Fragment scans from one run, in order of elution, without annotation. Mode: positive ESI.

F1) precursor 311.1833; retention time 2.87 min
	(59.050,14)
	(63.075,4)
	(83.086,7)
	(84.081,5)
	(84.089,4)
	(86.097,4)
	(90.977,5)
	(115.910,4)
	(120.081,5)
	(126.092,14)
	(127.095,13)
	(166.086,6)
	(178.087,5)
	(182.082,6)
	(246.027,6)
	(292.174,14)
	(293.173,16)
	(311.183,100)

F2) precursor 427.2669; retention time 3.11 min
	(57.988,4)
	(65.972,4)
	(68.047,4)
	(70.065,9)
	(72.081,4)
	(86.097,13)
	(120.081,5)
	(139.039,4)
	(185.134,5)
	(215.895,5)
	(258.968,4)
	(286.197,5)
	(336.869,5)
	(367.245,6)
	(369.081,5)
	(427.267,100)

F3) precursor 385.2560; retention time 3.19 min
	(55.037,6)
	(69.903,6)
	(75.909,9)
	(76.893,6)
	(84.080,6)
	(86.097,7)
	(91.050,6)
	(115.076,6)
	(123.118,6)
	(126.092,9)
	(153.108,6)
	(159.117,6)
	(177.167,7)
	(312.030,6)
	(340.309,7)
	(380.197,8)
	(385.256,100)

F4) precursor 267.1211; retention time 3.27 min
	(69.034,7)
	(73.029,12)
	(81.034,12)
	(90.977,6)
	(91.888,11)
	(93.070,10)
	(95.086,11)
	(101.068,7)
	(107.086,6)
	(121.065,6)
	(123.081,9)
	(136.062,14)
	(143.086,8)
	(149.097,8)
	(165.055,17)
	(165.090,8)
	(203.107,11)
	(207.102,16)
	(210.882,6)
	(222.112,8)
	(226.243,7)
	(242.300,6)
	(250.108,8)
	(267.121,100)

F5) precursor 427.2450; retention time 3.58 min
	(55.055,7)
	(70.065,8)
	(105.059,6)
	(150.170,6)
	(151.950,6)
	(157.944,6)
	(165.091,6)
	(224.129,8)
	(281.868,6)
	(293.073,8)
	(349.175,6)
	(388.293,7)
	(409.255,8)
	(427.243,100)

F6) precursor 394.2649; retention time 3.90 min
	(57.054,7)
	(64.991,8)
	(71.086,9)
	(85.016,6)
	(93.070,7)
	(99.037,7)
	(116.131,7)
	(133.101,7)
	(139.112,18)
	(149.023,15)
	(150.027,10)
	(155.070,12)
	(156.881,7)
	(205.162,8)
	(217.107,15)
	(233.154,10)
	(249.983,7)
	(288.249,7)
	(333.240,13)
	(361.223,9)
	(377.967,8)
	(394.265,100)

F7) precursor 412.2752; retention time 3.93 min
	(55.055,13)
	(59.050,18)
	(67.055,13)
	(81.070,13)
	(86.097,10)
	(95.086,17)
	(97.065,9)
	(105.138,9)
	(133.101,14)
	(147.035,10)
	(164.858,14)
	(172.136,9)
	(281.082,10)
	(298.303,9)
	(306.115,11)
	(316.265,15)
	(351.251,20)
	(412.276,100)

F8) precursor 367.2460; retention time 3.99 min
	(52.926,3)
	(70.066,3)
	(79.054,4)
	(81.034,6)
	(81.070,4)
	(90.977,9)
	(91.888,6)
	(91.890,6)
	(93.070,8)
	(95.049,4)
	(95.086,4)
	(114.076,4)
	(132.012,6)
	(145.102,4)
	(200.232,4)
	(307.225,5)
	(330.242,6)
	(367.246,100)

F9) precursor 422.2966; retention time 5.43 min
	(71.086,4)
	(82.945,3)
	(90.977,8)
	(91.889,5)
	(109.101,3)
	(115.115,4)
	(120.971,3)
	(121.102,4)
	(147.117,4)
	(152.118,4)
	(155.011,3)
	(158.888,4)
	(158.964,6)
	(164.130,3)
	(165.214,3)
	(174.113,4)
	(250.179,6)
	(287.159,4)
	(361.271,7)
	(378.296,5)
	(405.668,4)
	(422.296,100)

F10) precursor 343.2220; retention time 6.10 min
	(67.055,1)
	(69.070,1)
	(81.070,2)
	(82.073,1)
	(83.086,1)
	(87.044,1)
	(89.060,1)
	(91.889,1)
	(93.070,1)
	(95.086,2)
	(96.089,1)
	(97.065,1)
	(97.101,1)
	(105.034,1)
	(109.101,1)
	(119.086,1)
	(121.101,1)
	(123.117,1)
	(133.086,1)
	(135.117,1)
	(163.075,1)
	(240.232,1)
	(283.261,1)
	(343.222,100)

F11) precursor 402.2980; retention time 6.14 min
	(69.070,8)
	(74.059,5)
	(81.070,11)
	(86.060,11)
	(95.086,16)
	(99.044,8)
	(109.102,10)
	(111.117,7)
	(121.101,7)
	(138.048,7)
	(149.024,14)
	(156.171,7)
	(335.256,8)
	(344.225,8)
	(346.854,7)
	(384.289,11)
	(402.298,100)

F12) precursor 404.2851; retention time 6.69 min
	(71.086,3)
	(74.980,2)
	(81.070,4)
	(91.889,3)
	(95.086,3)
	(101.060,3)
	(109.101,4)
	(127.112,4)
	(164.896,3)
	(169.086,3)
	(184.889,3)
	(197.960,2)
	(264.255,3)
	(272.102,3)
	(284.134,3)
	(343.260,3)
	(404.285,100)

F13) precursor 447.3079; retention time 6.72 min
	(61.998,6)
	(68.021,7)
	(80.032,6)
	(81.070,11)
	(90.977,16)
	(95.109,7)
	(97.065,8)
	(107.967,10)
	(108.001,6)
	(109.102,7)
	(121.101,9)
	(125.021,12)
	(185.173,7)
	(280.157,7)
	(333.699,7)
	(341.982,7)
	(345.276,6)
	(379.223,10)
	(379.283,8)
	(447.309,100)

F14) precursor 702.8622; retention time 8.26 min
	(90.977,57)
	(91.888,4)
	(158.964,59)
	(226.952,100)
	(227.955,6)
	(294.939,5)
	(362.926,11)
	(430.913,3)

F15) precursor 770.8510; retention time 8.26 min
	(90.977,51)
	(91.890,8)
	(158.964,70)
	(226.952,100)
	(265.159,3)
	(293.095,3)
	(294.938,3)
	(351.955,3)
	(362.925,15)
	(425.258,3)
	(430.915,4)
	(479.153,3)
	(581.966,3)
	(674.093,3)

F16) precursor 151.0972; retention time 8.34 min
	(78.999,9)
	(82.014,3)
	(88.004,100)
	(89.002,18)
	(97.010,39)
	(98.007,7)
	(100.011,3)
	(100.014,24)
	(100.024,9)
	(105.003,3)
	(109.019,3)
	(110.009,4)
	(111.020,10)
	(115.964,29)
	(116.972,3)
	(117.960,6)
	(128.020,19)
	(133.975,16)
	(138.980,11)

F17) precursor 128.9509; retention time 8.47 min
	(77.999,13)
	(84.044,10)
	(84.081,4)
	(86.006,6)
	(87.004,100)
	(87.055,3)
	(88.953,11)
	(96.009,10)
	(111.968,4)
	(112.967,4)
	(113.964,60)
